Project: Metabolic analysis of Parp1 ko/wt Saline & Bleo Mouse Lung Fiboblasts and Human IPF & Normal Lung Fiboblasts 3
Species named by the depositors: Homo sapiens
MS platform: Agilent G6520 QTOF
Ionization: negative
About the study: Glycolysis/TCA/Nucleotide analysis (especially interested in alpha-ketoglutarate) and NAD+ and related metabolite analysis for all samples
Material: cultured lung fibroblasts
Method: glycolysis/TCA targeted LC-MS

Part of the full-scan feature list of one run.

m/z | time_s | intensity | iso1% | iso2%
121.030 | 260 | 1.4e3 | - | -
351.220 | 262 | 1.2e3 | - | -
235.180 | 262 | 1.1e3 | - | -
255.232 | 264 | 5.6e4 | 18 | 2
171.136 | 264 | 1.5e3 | - | -
217.003 | 265 | 2.8e3 | - | -
330.918 | 265 | 1.3e3 | - | -
241.216 | 273 | 2.1e3 | - | -
193.054 | 276 | 2.0e3 | - | -
297.243 | 279 | 1.4e3 | - | -
116.972 | 279 | 1.1e3 | - | -
227.201 | 282 | 2.9e3 | - | -
193.051 | 282 | 1.8e3 | - | -
285.100 | 284 | 2.9e3 | - | -
208.070 | 284 | 1.4e3 | - | -
253.216 | 294 | 1.1e3 | - | -
274.051 | 298 | 1.3e3 | - | -
210.931 | 301 | 1.2e3 | - | -
281.246 | 310 | 1.5e3 | - | -
1031.014 | 310 | 1.2e3 | - | -
1041.039 | 311 | 1.4e4 | - | -
151.054 | 311 | 1.3e3 | - | -
199.168 | 312 | 1.1e3 | - | -
249.033 | 315 | 4.8e3 | - | -
330.918 | 316 | 1.1e3 | - | -
248.042 | 324 | 1.6e3 | - | -
263.048 | 333 | 1.2e3 | - | -
253.215 | 333 | 1.2e3 | - | -
1008.002 | 334 | 1.1e3 | - | -
208.934 | 336 | 2.3e3 | - | -
171.140 | 339 | 1.1e3 | - | -
248.043 | 347 | 1.5e3 | - | -
138.019 | 362 | 1.1e3 | - | -
274.051 | 363 | 1.2e3 | - | -
227.198 | 364 | 1.4e3 | - | -
128.033 | 366 | 1.6e3 | - | -
263.054 | 373 | 1.2e3 | - | -
330.919 | 374 | 1.3e3 | - | -
253.218 | 383 | 1.1e3 | - | -
249.034 | 387 | 4.7e3 | - | -
171.137 | 390 | 2.1e3 | - | -
157.122 | 392 | 3.0e3 | - | -
959.986 | 393 | 2.5e3 | - | -
785.983 | 393 | 1.5e3 | - | -
305.017 | 393 | 1.1e3 | - | -
115.074 | 396 | 1.2e3 | - | -
263.053 | 399 | 1.7e3 | - | -
171.138 | 401 | 1.8e3 | - | -
235.180 | 401 | 1.2e3 | - | -
274.052 | 403 | 1.1e3 | - | -
1007.997 | 404 | 1.1e3 | - | -
263.052 | 406 | 1.5e3 | - | -
248.042 | 408 | 1.6e3 | - | -
305.018 | 411 | 1.1e3 | - | -
1040.037 | 412 | 4.5e4 | - | -
261.057 | 412 | 4.9e3 | - | -
281.247 | 412 | 1.5e3 | - | -
435.082 | 415 | 1.1e3 | - | -
253.215 | 417 | 1.1e3 | - | -
208.070 | 419 | 1.3e3 | - | -
691.971 | 421 | 1.9e3 | - | -
121.031 | 424 | 1.1e3 | - | -
896.015 | 427 | 5.4e3 | - | -
728.994 | 427 | 1.8e3 | - | -
976.000 | 427 | 1.1e3 | - | -
253.216 | 428 | 1.3e3 | - | -
935.970 | 428 | 1.1e3 | - | -
978.974 | 433 | 1.3e3 | - | -
274.051 | 436 | 1.2e3 | - | -
258.920 | 438 | 1.9e3 | - | -
284.268 | 442 | 1.1e3 | - | -
116.971 | 445 | 1.6e3 | - | -
1005.970 | 446 | 2.0e3 | - | -
856.979 | 446 | 2.0e3 | - | -
693.970 | 446 | 1.6e3 | - | -
897.016 | 446 | 1.2e3 | - | -
1007.998 | 446 | 1.2e3 | - | -
1046.005 | 446 | 1.2e3 | - | -
305.017 | 446 | 1.1e3 | - | -
999.009 | 446 | 1.1e3 | - | -
143.107 | 452 | 1.8e3 | - | -
469.363 | 453 | 1.4e3 | - | -
154.946 | 455 | 1.4e3 | - | -
435.084 | 455 | 1.1e3 | - | -
330.916 | 459 | 1.1e3 | - | -
171.137 | 462 | 1.6e3 | - | -
207.069 | 467 | 8.5e3 | 16 | -
263.052 | 469 | 1.4e3 | - | -
978.975 | 469 | 1.1e3 | - | -
175.042 | 470 | 1.1e4 | - | -
129.091 | 471 | 1.2e3 | - | -
176.044 | 473 | 1.7e3 | - | -
270.207 | 474 | 1.3e3 | - | -
441.331 | 474 | 1.2e3 | - | -
330.919 | 479 | 1.1e3 | - | -
755.983 | 480 | 1.7e3 | 37 | -
128.035 | 485 | 1.8e3 | - | -
284.266 | 488 | 1.6e3 | - | -
115.075 | 496 | 1.9e3 | - | -
210.930 | 499 | 1.1e3 | - | -
274.051 | 505 | 1.1e3 | - | -
241.215 | 506 | 1.4e3 | - | -
258.920 | 508 | 1.9e3 | - | -
242.175 | 511 | 1.5e4 | 18 | -
278.152 | 513 | 2.7e3 | 21 | 38
193.053 | 520 | 2.0e3 | - | -
274.053 | 521 | 1.1e3 | - | -
171.137 | 523 | 1.6e3 | - | -
261.057 | 524 | 4.0e3 | - | -
281.248 | 528 | 1.7e3 | 21 | -
248.042 | 530 | 1.6e3 | - | -
227.201 | 531 | 1.3e3 | - | -
305.018 | 542 | 1.1e3 | - | -
228.160 | 543 | 2.1e3 | - | -
253.217 | 546 | 1.7e3 | - | -
77.040 | 547 | 1.2e3 | - | -
281.251 | 548 | 1.5e3 | - | -
121.029 | 549 | 1.5e4 | 10 | -
263.052 | 549 | 1.1e3 | - | -
210.931 | 551 | 1.3e3 | - | -
124.007 | 557 | 3.0e3 | - | -
248.042 | 560 | 2.0e3 | - | -
241.217 | 561 | 1.7e3 | - | -
227.199 | 561 | 1.5e3 | - | -
755.983 | 561 | 1.3e3 | - | -
274.051 | 562 | 1.5e3 | - | -
263.054 | 567 | 1.1e3 | - | -
157.122 | 569 | 1.8e3 | 17 | -
983.991 | 570 | 1.7e3 | - | -
214.144 | 571 | 1.5e3 | - | -
152.002 | 578 | 1.2e3 | - | -
959.978 | 585 | 1.9e3 | - | -
241.216 | 585 | 1.3e3 | - | -
1005.971 | 592 | 1.2e3 | - | -
172.957 | 599 | 3.1e3 | - | -
285.100 | 599 | 2.2e3 | - | -
258.922 | 600 | 1.4e3 | - | -
145.060 | 607 | 1.3e3 | - | -
281.247 | 608 | 1.4e3 | 29 | -
154.946 | 609 | 1.5e3 | - | -
263.052 | 614 | 1.3e3 | - | -
249.034 | 616 | 5.0e3 | - | -
247.040 | 617 | 1.1e4 | - | -
258.918 | 618 | 1.9e3 | - | -
330.918 | 618 | 1.6e3 | - | -
274.051 | 619 | 1.5e3 | - | -
171.134 | 619 | 1.2e3 | - | -
284.267 | 620 | 1.6e3 | - | -
345.088 | 620 | 1.3e3 | - | -
115.074 | 620 | 1.1e3 | - | -
143.106 | 627 | 1.2e3 | - | -
258.920 | 632 | 2.1e3 | - | -
134.894 | 633 | 1.7e3 | - | -
984.001 | 635 | 1.8e3 | - | -
305.023 | 635 | 1.3e3 | - | -
978.975 | 635 | 1.2e3 | - | -
959.994 | 638 | 2.7e3 | 22 | -
305.020 | 640 | 1.6e3 | - | -
780.026 | 641 | 1.4e3 | - | -
116.972 | 641 | 1.2e3 | - | -
241.216 | 642 | 1.5e3 | - | -
261.056 | 643 | 3.5e3 | - | -
605.996 | 643 | 2.0e3 | - | -
387.022 | 643 | 1.1e3 | - | -
983.990 | 644 | 1.7e3 | - | -
121.032 | 646 | 1.1e3 | - | -
728.992 | 650 | 1.1e3 | - | -
256.236 | 653 | 2.2e3 | - | -
210.931 | 654 | 1.7e3 | - | -
210.932 | 661 | 1.7e3 | - | -
959.985 | 666 | 1.8e3 | - | -
281.248 | 668 | 1.3e3 | - | -
232.921 | 670 | 1.4e3 | - | -
285.099 | 676 | 1.5e3 | - | -
281.248 | 677 | 1.3e3 | 27 | -
128.035 | 681 | 2.7e3 | - | -
241.217 | 690 | 1.1e3 | - | -
984.000 | 691 | 1.4e3 | - | -
115.075 | 698 | 1.3e3 | - | -
305.020 | 699 | 1.4e3 | - | -
223.019 | 699 | 1.1e3 | - | -
261.058 | 708 | 2.4e3 | - | -
121.030 | 712 | 1.1e3 | - | -
330.918 | 723 | 1.3e3 | - | -
274.051 | 724 | 1.1e3 | - | -
241.217 | 729 | 1.2e3 | - | -
284.267 | 748 | 1.2e3 | - | -
959.982 | 751 | 2.0e3 | - | -
984.006 | 752 | 1.2e3 | - | -
157.122 | 756 | 1.7e3 | - | -
59.014 | 759 | 4.0e3 | - | -
141.016 | 763 | 1.5e4 | - | -
983.998 | 763 | 1.2e3 | - | -
959.992 | 766 | 1.7e3 | - | -
116.971 | 766 | 1.5e3 | - | -
281.247 | 767 | 1.5e3 | - | -
176.046 | 772 | 1.1e3 | - | -
171.138 | 773 | 1.1e3 | - | -
176.984 | 776 | 1.5e3 | - | -
143.106 | 778 | 1.1e3 | - | -
116.970 | 792 | 1.4e3 | - | -
171.137 | 792 | 1.2e3 | - | -
959.984 | 794 | 1.5e3 | - | -
984.005 | 794 | 1.2e3 | - | -
285.099 | 795 | 1.1e3 | - | -
154.946 | 812 | 2.1e3 | - | -
285.097 | 816 | 1.1e3 | - | -
176.982 | 822 | 1.3e3 | - | -
984.002 | 827 | 1.3e3 | - | -
154.947 | 830 | 1.7e3 | - | -
959.992 | 831 | 1.8e3 | - | -
274.048 | 831 | 1.1e3 | - | -
217.002 | 837 | 4.3e3 | - | -
261.057 | 838 | 2.2e3 | - | -
256.234 | 838 | 2.0e3 | - | -
248.043 | 839 | 1.1e3 | - | -
959.977 | 842 | 1.2e3 | - | -
116.970 | 847 | 1.4e3 | - | -
984.006 | 851 | 1.4e3 | - | -
134.893 | 858 | 1.9e3 | - | -
325.015 | 858 | 1.1e3 | - | -
274.050 | 863 | 1.2e3 | - | -
857.974 | 869 | 1.3e3 | - | -
959.984 | 870 | 2.3e3 | - | -
984.011 | 878 | 1.4e3 | - | -
154.947 | 880 | 2.0e3 | - | -
174.954 | 881 | 1.5e3 | - | -
261.057 | 886 | 1.3e3 | - | -
234.921 | 887 | 1.9e3 | - | -
134.893 | 887 | 1.2e3 | - | -
325.016 | 888 | 1.1e3 | - | -
249.035 | 889 | 2.4e3 | - | -
233.920 | 900 | 1.2e3 | - | -
209.933 | 905 | 1.3e3 | - | -
487.280 | 906 | 1.2e3 | - | -
287.912 | 906 | 1.0e3 | - | -
256.235 | 909 | 1.7e3 | - | -
325.015 | 914 | 1.2e3 | - | -
755.985 | 915 | 1.1e3 | - | -
134.891 | 917 | 1.2e3 | - | -
284.266 | 917 | 1.1e3 | - | -
292.891 | 925 | 1.3e3 | - | -
310.902 | 935 | 1.1e3 | - | -
984.015 | 937 | 1.1e3 | - | -
136.935 | 940 | 1.1e3 | - | -
487.285 | 941 | 1.2e3 | - | -
286.911 | 942 | 6.4e3 | - | -
233.923 | 944 | 1.6e3 | - | -
287.910 | 950 | 1.1e3 | - | -
232.924 | 956 | 8.5e3 | - | -
959.986 | 958 | 2.3e3 | - | -
249.031 | 959 | 2.1e3 | - | -
261.057 | 961 | 1.3e3 | - | -
364.888 | 962 | 1.6e3 | - | -
984.005 | 962 | 1.3e3 | 32 | -
330.916 | 966 | 1.1e3 | - | -
284.266 | 966 | 1.1e3 | - | -
256.236 | 968 | 1.7e3 | - | -
288.908 | 970 | 3.1e3 | - | -
209.933 | 971 | 1.3e3 | - | -
312.906 | 972 | 1.4e3 | - | -
1042.040 | 973 | 1.6e3 | - | -
581.958 | 973 | 1.1e3 | - | -
807.989 | 974 | 2.3e3 | - | -
691.974 | 974 | 1.4e3 | - | -
857.972 | 974 | 1.3e3 | - | -
785.975 | 974 | 1.1e3 | - | -
210.931 | 975 | 4.5e3 | - | -
984.003 | 975 | 1.3e3 | - | -
287.910 | 978 | 1.4e3 | - | -
234.920 | 983 | 1.6e3 | - | -
194.904 | 984 | 1.5e3 | - | -
256.234 | 989 | 1.6e3 | - | -
134.894 | 993 | 1.7e3 | - | -
306.075 | 995 | 5.6e3 | 16 | 7
364.887 | 999 | 1.2e3 | - | -
330.918 | 999 | 1.0e3 | - | -
261.058 | 1007 | 1.5e3 | - | -
984.004 | 1007 | 1.3e3 | - | -
116.969 | 1007 | 1.1e3 | - | -
249.031 | 1008 | 1.5e3 | - | -
194.906 | 1009 | 2.3e3 | - | -
284.268 | 1014 | 1.0e3 | - | -
309.100 | 1016 | 1.4e3 | - | -
256.235 | 1019 | 1.8e3 | - | -
174.040 | 1021 | 1.6e3 | - | -
330.915 | 1022 | 1.2e3 | - | -
234.922 | 1027 | 1.1e3 | - | -
330.919 | 1028 | 1.3e3 | - | -
128.034 | 1031 | 2.3e3 | - | -
984.004 | 1031 | 1.3e3 | - | -
420.995 | 1040 | 2.2e3 | 21 | -
264.040 | 1040 | 1.5e3 | - | -
531.089 | 1040 | 1.1e3 | - | -
498.971 | 1040 | 1.0e3 | - | -
265.042 | 1041 | 2.6e4 | 1 | 3
330.913 | 1042 | 1.3e3 | - | -
343.019 | 1042 | 1.3e3 | - | -
259.021 | 1043 | 3.8e3 | - | -
96.967 | 1043 | 2.1e3 | - | -
322.999 | 1044 | 1.1e3 | - | -
143.107 | 1045 | 1.1e3 | - | -
252.914 | 1046 | 2.3e3 | - | -
363.008 | 1046 | 1.8e3 | - | -
348.902 | 1047 | 1.2e3 | 30 | -
288.948 | 1048 | 5.4e3 | 17 | -
198.953 | 1049 | 1.1e3 | - | -
366.925 | 1050 | 2.1e3 | 24 | -
249.031 | 1053 | 1.5e3 | - | -
691.973 | 1057 | 1.2e3 | - | -
165.019 | 1065 | 1.3e3 | - | -
121.029 | 1068 | 1.5e3 | - | -
249.032 | 1068 | 1.5e3 | - | -
984.007 | 1072 | 1.3e3 | - | -
112.936 | 1073 | 2.8e3 | - | -
209.934 | 1079 | 1.1e3 | - | -
233.925 | 1082 | 1.2e3 | - | -
233.922 | 1085 | 1.2e3 | - | -
234.921 | 1086 | 1.8e3 | - | -
217.002 | 1088 | 3.9e3 | - | -
261.060 | 1089 | 1.3e3 | - | -
174.952 | 1092 | 1.7e3 | - | -
336.894 | 1097 | 1.9e3 | - | -
256.236 | 1097 | 1.5e3 | - | -
174.985 | 1101 | 1.0e3 | - | -
350.859 | 1104 | 1.9e3 | - | -
233.925 | 1104 | 1.1e3 | - | -
176.894 | 1105 | 2.8e3 | - | -
173.957 | 1105 | 1.2e3 | - | -
194.905 | 1106 | 1.9e4 | - | -
134.894 | 1106 | 1.4e4 | - | -
136.891 | 1106 | 5.4e3 | - | -
135.894 | 1106 | 1.7e3 | - | -
195.905 | 1107 | 3.5e3 | - | -
273.882 | 1107 | 2.0e3 | - | -
116.928 | 1108 | 2.8e3 | - | -
272.883 | 1109 | 8.4e3 | - | -
196.904 | 1110 | 2.3e3 | - | -
274.881 | 1110 | 1.6e3 | - | -
136.934 | 1111 | 1.4e3 | - | -
233.923 | 1113 | 1.2e3 | - | -
984.010 | 1113 | 1.2e3 | - | -
209.934 | 1121 | 1.2e3 | - | -
256.236 | 1122 | 1.4e3 | - | -
314.904 | 1122 | 1.2e3 | - | -
116.928 | 1125 | 1.6e3 | - | -
128.034 | 1129 | 2.0e3 | - | -
233.923 | 1134 | 1.4e3 | - | -
208.934 | 1136 | 8.8e3 | - | -
288.909 | 1136 | 2.5e3 | - | -
487.284 | 1136 | 1.2e3 | - | -
249.033 | 1137 | 1.4e3 | - | -
984.006 | 1138 | 1.4e3 | - | -
343.073 | 1140 | 4.3e3 | 24 | -
517.034 | 1141 | 2.0e3 | 43 | -
517.037 | 1142 | 1.8e3 | 49 | -
136.935 | 1144 | 1.6e3 | - | -
292.891 | 1144 | 1.1e3 | - | -
234.922 | 1146 | 1.4e3 | - | -
285.100 | 1146 | 1.1e3 | - | -
343.071 | 1147 | 4.2e3 | - | -
157.122 | 1150 | 1.3e3 | - | -
1042.039 | 1152 | 1.6e3 | - | -
456.966 | 1157 | 2.0e3 | - | -
199.043 | 1157 | 1.9e3 | - | -
116.025 | 1158 | 1.2e4 | - | -
377.992 | 1158 | 5.1e3 | - | -
380.988 | 1159 | 2.0e3 | - | -
416.100 | 1159 | 1.6e3 | - | -
456.962 | 1159 | 1.6e3 | - | -
300.015 | 1160 | 6.1e3 | - | -
134.035 | 1160 | 2.4e3 | - | -
90.018 | 1160 | 1.0e3 | - | -
197.039 | 1161 | 9.7e4 | 1 | -
301.012 | 1161 | 2.1e4 | 7 | 6
378.989 | 1161 | 1.7e4 | - | -
191.019 | 1162 | 5.1e3 | 7 | -
417.095 | 1162 | 4.8e3 | 20 | -
196.035 | 1163 | 2.9e3 | - | -
431.111 | 1163 | 2.4e3 | 20 | -
179.028 | 1163 | 2.1e3 | - | -
379.989 | 1165 | 2.3e3 | - | -
157.123 | 1167 | 1.1e3 | - | -
372.969 | 1168 | 1.1e3 | - | -
780.026 | 1170 | 1.7e3 | - | -
248.971 | 1171 | 2.4e3 | - | -
959.991 | 1175 | 2.2e3 | - | -
967.998 | 1175 | 1.5e3 | - | -
755.982 | 1177 | 1.1e3 | - | -
248.971 | 1181 | 2.2e3 | - | -
261.058 | 1182 | 1.3e3 | - | -
284.266 | 1182 | 1.2e3 | - | -
116.970 | 1182 | 1.1e3 | - | -
691.974 | 1183 | 1.4e3 | - | -
136.934 | 1186 | 1.4e3 | - | -
249.036 | 1189 | 1.2e3 | - | -
234.922 | 1190 | 1.5e3 | - | -
272.881 | 1190 | 1.4e3 | 30 | -
1042.049 | 1192 | 1.2e3 | - | -
217.002 | 1193 | 3.5e3 | - | -
